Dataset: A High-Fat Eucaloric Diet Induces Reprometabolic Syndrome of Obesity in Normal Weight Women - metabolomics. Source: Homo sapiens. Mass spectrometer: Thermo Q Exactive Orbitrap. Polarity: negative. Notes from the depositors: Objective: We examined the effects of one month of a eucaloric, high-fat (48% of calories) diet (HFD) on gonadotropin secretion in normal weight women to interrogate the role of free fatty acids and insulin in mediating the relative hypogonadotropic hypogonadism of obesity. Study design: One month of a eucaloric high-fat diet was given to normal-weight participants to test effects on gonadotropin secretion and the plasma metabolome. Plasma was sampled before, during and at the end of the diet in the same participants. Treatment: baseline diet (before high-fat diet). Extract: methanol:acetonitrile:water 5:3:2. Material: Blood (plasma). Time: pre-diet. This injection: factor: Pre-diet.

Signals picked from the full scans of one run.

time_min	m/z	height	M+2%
1.86	431.048	8.6e4	-
1.86	155.070	7.6e4	-
1.86	297.037	7.2e4	-
1.86	348.001	6.9e4	-
1.86	257.212	6.7e4	-
1.86	176.082	6.4e4	-
1.86	128.034	2.2e5	-
1.86	381.048	2.1e5	-
1.86	101.023	2.0e5	-
1.86	323.039	1.8e5	-
1.86	209.085	1.5e5	-
1.86	436.988	1.5e5	-
1.86	482.261	1.4e5	-
1.86	355.029	1.4e5	-
1.86	173.082	8.7e4	-
1.86	354.032	7.5e4	-
1.86	389.014	7.1e4	-
1.86	327.094	7.0e4	-
1.86	156.000	6.8e4	-
1.86	450.994	5.9e4	-
1.86	329.109	5.9e4	-
1.86	461.153	5.7e4	-
1.86	445.009	5.7e4	-
1.86	108.005	4.8e4	-
1.86	150.001	4.1e4	-
1.87	115.039	2.9e5	-
1.87	343.140	2.8e5	-
1.87	321.027	2.8e5	-
1.87	357.014	2.7e5	-
1.87	297.135	2.3e5	-
1.87	423.027	1.9e5	-
1.87	521.119	1.8e5	-
1.87	383.007	1.6e5	-
1.87	134.957	1.6e5	-
1.87	243.071	1.2e5	-
1.87	269.212	1.2e5	-
1.87	426.999	1.1e5	-
1.87	595.495	1.1e5	-
1.87	357.156	1.0e5	-
1.87	329.234	9.0e4	-
1.87	174.055	8.7e4	-
1.87	315.182	8.6e4	-
1.87	192.911	7.9e4	-
1.87	132.899	7.7e4	-
1.87	122.974	7.4e4	-
1.87	311.224	5.9e4	-
1.87	198.931	5.4e4	-
1.87	399.004	4.7e4	-
1.87	276.054	3.1e5	25
1.87	281.089	3.0e5	-
1.87	375.053	2.9e5	-
1.87	129.054	2.7e5	-
1.87	505.233	2.6e5	-
1.87	353.071	2.5e5	-
1.87	71.271	2.4e5	-
1.87	425.131	2.3e5	-
1.87	329.047	1.8e5	-
1.87	367.086	1.6e5	-
1.87	163.079	1.4e5	-
1.87	324.094	1.4e5	-
1.87	489.147	1.4e5	-
1.87	135.044	1.3e5	-
1.87	185.154	1.2e5	-
1.87	435.020	1.1e5	-
1.87	279.049	1.1e5	-
1.87	507.157	1.1e5	-
1.87	537.238	1.1e5	-
1.87	517.270	1.1e5	-
1.87	289.084	1.0e5	-
1.87	243.078	1.0e5	-
1.87	74.775	9.7e4	-
1.87	65.141	9.3e4	-
1.87	262.059	9.0e4	-
1.87	734.411	9.0e4	-
1.87	223.046	6.9e4	-
1.87	263.132	6.8e4	-
1.87	122.024	6.2e4	-
1.87	303.038	5.0e4	-
1.87	562.315	4.9e4	-
1.88	152.967	2.4e5	-
1.88	215.165	1.7e5	-
1.88	76.967	1.7e5	-
1.88	194.988	1.4e5	-
1.88	369.045	8.6e4	-
1.88	222.066	1.7e5	-
1.88	87.044	1.6e5	-
1.88	268.072	9.7e4	-
1.88	289.077	9.0e4	-
1.88	303.073	8.5e4	-
1.88	249.116	7.6e4	-
1.88	304.070	6.2e4	-
1.88	303.092	6.0e4	-
1.89	288.084	3.4e5	-
1.89	276.058	1.6e5	-
1.89	269.069	1.1e5	-
1.89	282.084	8.2e4	-
1.89	134.024	8.0e4	-
1.89	636.351	7.9e4	-
1.89	278.055	7.4e4	-
1.89	389.237	5.7e4	-
1.89	115.075	3.9e5	-
1.89	583.257	2.6e5	-
1.89	780.416	2.0e5	-
1.89	794.432	9.6e4	-
1.89	115.006	7.6e4	-
1.89	381.103	7.4e4	-
1.90	452.279	2.6e5	-
1.90	551.254	2.1e5	-
1.90	619.290	2.1e5	-
1.90	321.174	1.5e5	-
1.90	182.988	1.5e5	-
1.90	169.086	1.1e5	-
1.90	595.289	1.1e5	-
1.90	664.347	1.1e5	-
1.90	524.300	9.3e4	-
1.90	513.303	6.1e4	-
1.90	137.891	5.4e4	-
1.91	279.164	3.7e5	-
1.91	248.080	2.4e5	-
1.91	291.200	3.9e5	-
1.91	211.046	1.9e5	-
1.91	166.040	8.9e4	-
1.91	409.236	6.5e4	-
1.92	225.062	3.2e5	-
1.92	243.160	2.9e5	-
1.92	297.065	2.0e5	-
1.92	512.300	1.8e5	-
1.92	375.182	1.2e5	-
1.92	526.315	9.6e4	-
1.92	241.039	9.1e4	-
1.92	379.156	6.4e4	-
1.92	161.913	5.3e4	-
1.92	179.057	4.7e4	-
1.92	184.949	3.9e4	-
1.92	353.201	4.2e5	-
1.92	556.326	3.2e5	-
1.92	99.924	2.2e5	-
1.92	449.255	2.1e5	-
1.92	115.919	1.9e5	-
1.92	480.310	1.3e5	-
1.92	622.335	1.3e5	-
1.92	612.261	1.2e5	-
1.92	809.518	1.1e5	-
1.92	127.039	8.5e4	-
1.92	85.028	8.1e4	-
1.92	855.502	8.0e4	-
1.92	704.379	7.9e4	-
1.92	530.302	7.5e4	-
1.92	194.103	6.5e4	-
1.92	255.160	6.4e4	-
1.92	566.346	6.0e4	-
1.92	156.998	4.4e4	-
1.93	138.018	2.9e5	-
1.93	172.040	1.6e5	-
1.93	223.028	1.6e5	-
1.93	135.894	1.5e5	-
1.93	879.502	1.4e5	-
1.93	253.093	1.3e5	-
1.93	305.033	1.1e5	-
1.93	271.229	1.0e5	-
1.93	261.026	9.5e4	-
1.93	297.244	9.4e4	-
1.93	634.337	9.4e4	-
1.93	313.115	8.9e4	-
1.93	149.060	4.7e4	-
1.93	421.227	3.6e5	-
1.93	397.227	1.7e5	-
1.93	116.924	1.4e5	-
1.93	323.190	1.2e5	-
1.93	163.096	1.0e5	-
1.93	251.113	6.9e4	-
1.93	449.130	6.2e4	-
1.93	256.192	4.5e4	-
1.93	126.030	3.6e4	-
1.94	305.216	1.5e5	-
1.94	156.066	1.1e5	-
1.94	441.253	6.0e4	-
1.94	166.993	4.7e4	-
1.94	126.904	4.7e4	-
1.95	162.103	2.4e5	-
1.95	162.099	1.6e5	-
1.95	720.898	6.3e4	-
1.95	99.044	4.1e4	-
1.95	201.149	1.8e5	-
1.95	151.039	1.7e5	-
1.95	305.180	6.8e4	-
1.95	229.181	6.8e4	-
1.96	588.331	1.0e5	-
1.96	92.727	8.3e4	-
1.96	830.497	7.6e4	-
1.96	367.216	7.4e4	-
1.96	213.186	5.6e4	-
1.96	329.198	4.2e4	-
1.96	407.208	2.3e5	-
1.96	307.195	1.5e5	-
1.96	405.192	9.3e4	-
1.96	303.200	8.1e4	-
1.96	602.347	7.8e4	-
1.96	906.531	7.6e4	-
1.96	183.102	7.5e4	-
1.96	205.107	6.7e4	-
1.96	785.517	6.6e4	-
1.96	284.105	6.6e4	-
1.96	156.000	6.2e4	-
1.96	224.121	5.5e4	-
1.96	238.098	5.1e4	-
1.96	111.044	4.8e4	-
1.96	343.995	4.8e4	-
1.96	277.148	4.1e4	-
1.96	203.046	4.0e4	-
1.97	208.105	2.4e5	-
1.97	878.499	2.0e5	-
1.97	880.513	1.8e5	-
1.97	337.206	1.7e5	-
1.97	761.583	1.1e5	-
1.97	782.499	6.5e4	-
1.97	851.528	4.8e4	-
1.97	375.258	4.8e4	-
1.97	203.093	4.0e4	-
1.97	150.001	3.1e5	-
1.97	758.498	9.4e4	-
1.97	160.051	9.0e4	-
1.97	135.066	8.3e4	-
1.97	202.073	7.3e4	-
1.97	812.538	6.8e4	-
1.97	190.073	6.1e4	-
1.97	216.089	6.1e4	-
1.97	142.040	6.0e4	-
1.97	191.093	5.7e4	-
1.97	327.218	4.1e4	-
1.98	199.133	1.7e5	-
1.98	381.232	7.7e4	-
1.98	297.120	2.7e5	-
1.98	500.279	1.4e5	-
1.98	580.326	1.3e5	-
1.98	187.062	7.3e4	-
1.98	113.059	6.9e4	-
1.98	295.086	6.1e4	-
1.99	333.208	1.7e5	-
1.99	105.018	8.4e4	-
1.99	294.179	6.7e4	-
1.99	125.023	5.1e4	-
1.99	239.165	4.3e4	-
1.99	112.986	4.2e4	-
2.00	73.028	2.1e5	-
2.00	808.514	1.9e5	-
2.00	590.347	1.8e5	-
2.00	784.514	1.3e5	-
2.00	604.363	9.6e4	-
2.00	343.071	7.2e4	-
2.00	373.242	7.1e4	-
2.00	321.211	6.6e4	-
2.00	473.283	3.5e5	-
2.00	257.176	3.0e5	-
2.00	802.561	2.8e5	-
2.00	832.514	2.7e5	-
2.00	283.192	2.3e5	-
2.00	747.567	1.7e5	-
2.00	632.319	1.7e5	-
2.00	152.034	1.7e5	-
2.00	856.512	1.7e5	-
2.00	854.498	1.5e5	-
2.00	419.248	1.5e5	-
2.00	778.562	1.5e5	-
2.00	806.499	1.2e5	-
2.00	211.127	1.1e5	-
2.00	277.145	1.0e5	-
2.00	666.400	9.8e4	-
2.00	524.148	9.8e4	-
2.00	506.325	8.0e4	-
2.00	652.384	7.0e4	-
2.00	646.335	7.0e4	-
2.00	904.514	5.2e4	-
2.00	762.583	5.1e4	-
2.00	257.133	5.0e4	-
2.00	759.502	4.4e4	-
2.00	371.084	3.6e4	-
2.01	810.530	4.2e5	-
2.01	199.170	1.4e5	-
2.01	881.517	1.0e5	-
2.01	850.524	1.0e5	-
2.01	528.274	5.5e4	-
2.01	92.839	5.3e4	-
2.01	211.134	4.5e4	-
2.01	92.727	1.0e5	-
2.01	528.310	9.0e4	-
2.01	417.232	8.5e4	-
2.01	504.310	8.1e4	-
2.01	734.498	5.5e4	-
2.01	225.113	5.4e4	-
2.01	483.246	5.0e4	-
2.01	98.061	4.4e4	-
2.02	270.208	1.6e5	-
2.02	885.549	9.1e4	-
2.02	299.198	8.2e4	-
2.02	497.129	7.8e4	-
2.02	779.565	6.8e4	-
2.02	101.932	6.1e4	-
2.02	521.119	6.0e4	-
2.02	636.262	5.5e4	-
2.02	638.368	5.0e4	-
2.02	262.976	4.2e4	-
2.03	343.213	1.4e5	-
2.03	582.378	2.7e5	-
2.03	599.321	7.6e4	-
2.03	269.176	7.1e4	-
2.03	168.989	5.0e4	-
2.03	268.192	4.9e4	-
2.03	419.230	4.6e4	-
2.03	313.165	3.4e4	-
2.04	144.922	3.1e5	-
2.04	215.165	2.4e5	-
2.04	297.047	2.2e5	-
2.04	209.118	1.8e5	-
2.04	313.121	4.8e4	-
2.05	507.157	7.6e4	-
2.05	445.138	2.1e5	-
2.05	215.051	1.7e5	-
2.05	612.331	1.5e5	-
2.05	504.110	8.9e4	-
2.05	626.348	8.5e4	-
2.05	157.900	6.0e4	-
2.05	297.280	4.7e4	-
2.05	502.112	4.1e4	-
2.06	153.091	1.1e5	-
2.07	213.149	1.9e5	-
2.07	204.089	6.6e4	-
2.07	151.062	5.5e4	-
2.07	299.187	7.7e4	-
2.07	291.162	7.4e4	-
2.07	237.150	5.8e4	-
2.07	169.051	4.9e4	-
2.08	444.143	4.2e5	-
2.08	503.109	2.6e5	-
2.08	285.066	1.8e5	-
2.08	524.279	1.6e5	-
2.08	225.025	1.2e5	-
2.08	311.118	1.1e5	-
2.08	193.073	7.5e4	-
2.08	158.975	6.7e4	-
2.08	122.071	6.5e4	-
2.08	192.077	6.0e4	-
2.08	141.066	5.6e4	-
2.08	359.119	5.4e4	-
2.08	187.098	4.9e4	-
2.08	137.046	4.2e4	-
2.08	281.176	3.9e4	-
2.08	224.027	1.6e5	-
2.08	142.019	1.3e5	-
2.08	286.203	1.2e5	-
2.08	91.021	7.7e4	-
2.08	436.283	7.4e4	-
2.08	117.045	5.9e4	-
2.08	505.106	5.8e4	-
2.08	319.195	5.3e4	-
2.08	886.553	5.1e4	-
2.08	125.054	4.1e4	-
2.09	271.192	1.7e5	-
2.09	552.331	1.0e5	-
2.09	248.961	8.5e4	-
2.09	371.226	5.9e4	-
2.09	359.245	5.3e4	-
2.09	432.179	5.2e4	-
2.09	272.187	4.3e4	-
2.10	419.284	4.1e5	-
2.10	580.363	3.8e5	-
2.10	162.953	3.7e5	-
2.10	444.198	2.1e5	-
2.10	447.172	2.0e5	-
2.10	421.149	1.8e5	-
2.10	421.263	1.7e5	-
2.10	538.316	1.3e5	-
2.10	365.183	1.3e5	-
2.10	501.111	1.1e5	-
2.10	404.256	9.9e4	-
2.10	420.153	9.8e4	-
2.10	469.193	7.1e4	-
2.10	164.950	6.3e4	-
2.10	435.242	4.9e4	-
2.10	391.235	4.7e4	-
2.10	197.191	4.4e4	-
2.11	359.263	2.2e5	-
2.11	371.139	1.8e5	-
2.11	385.171	1.1e5	-
2.11	422.257	9.9e4	-
2.11	155.107	9.6e4	-
2.11	116.924	7.6e4	-
2.11	497.168	7.2e4	-
2.11	117.054	4.0e4	-
2.11	282.208	3.0e5	-
2.11	417.268	2.5e5	-
2.11	167.107	2.3e5	-
2.11	277.145	1.5e5	-
2.11	102.955	9.4e4	-
2.11	828.577	8.7e4	-
2.11	223.134	6.6e4	-
2.11	295.192	4.8e4	-
2.12	468.191	2.5e5	-
2.12	406.272	1.9e5	-
2.12	803.564	1.4e5	-
